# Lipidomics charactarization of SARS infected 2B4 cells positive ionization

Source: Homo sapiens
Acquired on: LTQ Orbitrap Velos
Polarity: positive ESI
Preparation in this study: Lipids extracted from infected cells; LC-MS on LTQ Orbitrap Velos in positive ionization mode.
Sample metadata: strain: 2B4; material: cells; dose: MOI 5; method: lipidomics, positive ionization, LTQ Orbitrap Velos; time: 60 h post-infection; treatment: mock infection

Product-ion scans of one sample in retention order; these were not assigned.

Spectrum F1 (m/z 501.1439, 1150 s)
strong (>30%): 431.318 483.540 484.177
medium (5-30%): 304.280 349.245 397.282 431.987 445.227 465.287 482.398
weak (<5%): 288.241 339.972 398.272 427.245

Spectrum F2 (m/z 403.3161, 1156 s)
strong (>30%): 315.227 333.205
medium (5-30%): 251.128 303.203 343.195 347.160 385.247
weak (<5%): 143.060 293.222 311.234 321.212 329.191 367.236 373.385

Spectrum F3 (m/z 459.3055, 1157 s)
strong (>30%): 325.152 366.255 383.238 396.230 403.179 441.284 442.299
medium (5-30%): 290.174 311.134 339.216 353.233 367.202 399.204 413.269

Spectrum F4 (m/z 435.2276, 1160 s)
strong (>30%): 379.159 417.228
medium (5-30%): 221.109 239.108 322.983 333.255 334.218 361.164 364.265 375.258 389.241 391.219 399.197 416.435

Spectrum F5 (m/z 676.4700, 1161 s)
strong (>30%): 184.072
medium (5-30%): 119.085 120.088
weak (<5%): 91.055 133.064 151.016 202.119 246.752 267.119 268.127 296.234 378.117 525.160 533.932

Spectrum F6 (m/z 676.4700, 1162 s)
strong (>30%): 546.288 547.291 602.385 603.335 659.408
medium (5-30%): 184.014 545.265 564.267 585.394 641.448 658.516
weak (<5%): 529.366 563.252 601.410

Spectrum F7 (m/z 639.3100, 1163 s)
strong (>30%): 219.173 526.182 527.185 582.245 583.247
medium (5-30%): 337.023 393.085 394.088 395.090 470.120 525.178 527.299 583.360 639.312

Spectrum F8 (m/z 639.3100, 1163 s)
strong (>30%): 582.346 583.254
medium (5-30%): 527.328 581.516
weak (<5%): 219.130 525.248 526.245

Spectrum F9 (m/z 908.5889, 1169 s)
strong (>30%): 648.655 890.493 891.741
medium (5-30%): 272.247 617.196 638.419 758.560 821.630 849.531 852.585 862.627 872.484 873.527 878.491

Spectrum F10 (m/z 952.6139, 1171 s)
strong (>30%): 896.658 934.529 935.585
medium (5-30%): 316.188 581.624 661.377 858.543 864.985 867.440 906.684 908.429 916.674 917.665 923.620

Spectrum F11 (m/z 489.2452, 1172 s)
strong (>30%): 433.215 471.286
medium (5-30%): 359.226 400.142 401.028 415.209 453.275 472.412
weak (<5%): 307.094 419.316 429.284 443.307 470.490 480.509

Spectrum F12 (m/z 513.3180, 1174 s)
strong (>30%): 209.048 265.144 341.147 457.224 494.340 495.327 496.340
medium (5-30%): 191.042 221.037 415.219 421.273 467.262 469.299 477.338

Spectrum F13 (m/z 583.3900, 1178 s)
strong (>30%): 219.135 527.211
medium (5-30%): 526.214
weak (<5%): 203.082 365.159 454.093 471.259 510.283 527.816 565.387 566.335

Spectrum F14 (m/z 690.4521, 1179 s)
strong (>30%): 561.236 617.289 673.326 681.576
medium (5-30%): 183.990 505.322 543.288 569.510 599.339 631.386 655.424 659.710 672.284 682.571

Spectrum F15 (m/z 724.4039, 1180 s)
strong (>30%): 361.308 364.219 706.442 707.480
medium (5-30%): 583.371 600.550 664.462 668.354 681.588 688.417 689.472 694.298
weak (<5%): 637.430 690.449

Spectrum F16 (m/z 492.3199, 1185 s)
strong (>30%): 436.218 475.305
medium (5-30%): 421.249 422.270 433.257 435.238 455.392 456.406 474.283
weak (<5%): 310.205 324.221 335.025 419.230 483.771

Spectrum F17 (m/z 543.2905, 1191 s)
strong (>30%): 282.120 283.146 359.197 360.198 487.226
medium (5-30%): 195.077 196.065 221.069 281.113 358.182 361.199 365.170 381.159 525.372

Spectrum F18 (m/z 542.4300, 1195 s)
strong (>30%): 281.115 282.123 358.204 359.188 360.198
medium (5-30%): 195.076 196.074 283.121 524.407 525.353
weak (<5%): 197.042 311.151 367.190 523.429

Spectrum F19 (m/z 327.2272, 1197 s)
strong (>30%): 271.073 309.166
medium (5-30%): 133.086 135.061 245.204 250.912 253.145 281.231 283.197 284.223 285.163 291.219 299.154 308.229

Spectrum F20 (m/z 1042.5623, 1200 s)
strong (>30%): 493.255 777.392 857.444
medium (5-30%): 289.104 573.323 1025.595
weak (<5%): 325.084 609.338 737.473 759.424 778.253 909.538 927.484 1024.684

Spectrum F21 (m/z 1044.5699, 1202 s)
strong (>30%): 494.257 778.518 779.416 859.474
medium (5-30%): 289.085 290.108 493.201 495.195 574.337 777.553 858.646 929.536 1026.660 1027.686

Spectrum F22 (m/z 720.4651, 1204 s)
strong (>30%): 183.994 637.413 655.434
medium (5-30%): 259.176 543.293 579.548 581.446 599.332 654.819 671.454 684.520 685.526 702.471 703.475

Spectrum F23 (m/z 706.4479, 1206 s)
strong (>30%): 184.006 577.281 688.493
medium (5-30%): 521.261 559.369 565.451 633.438 646.455 671.463 689.460
weak (<5%): 184.979 636.362 650.458 670.647

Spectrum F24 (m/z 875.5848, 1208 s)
strong (>30%): 438.280
medium (5-30%): 420.261 615.496 690.665 857.486 858.580
weak (<5%): 284.255 601.515 660.595 734.709 829.390 839.532 840.619 846.215

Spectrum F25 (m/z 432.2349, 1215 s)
strong (>30%): 289.093 414.242 415.219
medium (5-30%): 270.340 320.872 322.874 331.302 349.217 350.294 361.246 376.252 403.310 413.305 423.212

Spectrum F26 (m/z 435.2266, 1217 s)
strong (>30%): 379.178
medium (5-30%): 323.095 361.164 417.241
weak (<5%): 193.126 305.090 343.146 375.212 389.234 399.207

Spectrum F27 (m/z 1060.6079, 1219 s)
strong (>30%): 819.448 833.476
medium (5-30%): 251.141 265.091 535.370 549.374 777.621 793.354 1025.556 1043.042 1043.707
weak (<5%): 327.207 818.662 1042.222

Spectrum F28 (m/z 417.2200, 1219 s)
strong (>30%): 361.137 389.198 399.246
medium (5-30%): 119.030 120.016 129.022 157.064 297.083 305.114 311.106 315.218 329.234 335.226 347.154

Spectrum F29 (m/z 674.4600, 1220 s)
strong (>30%): 183.988 545.164 601.235 656.232 657.362
medium (5-30%): 475.278 489.329 583.374 615.404 618.408 638.531 639.464 644.273 665.464

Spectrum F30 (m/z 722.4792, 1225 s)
strong (>30%): 176.997 705.496
medium (5-30%): 291.202 662.490 704.505
weak (<5%): 184.069 220.984 247.203 309.102 335.191 353.234 364.279 661.578 687.452
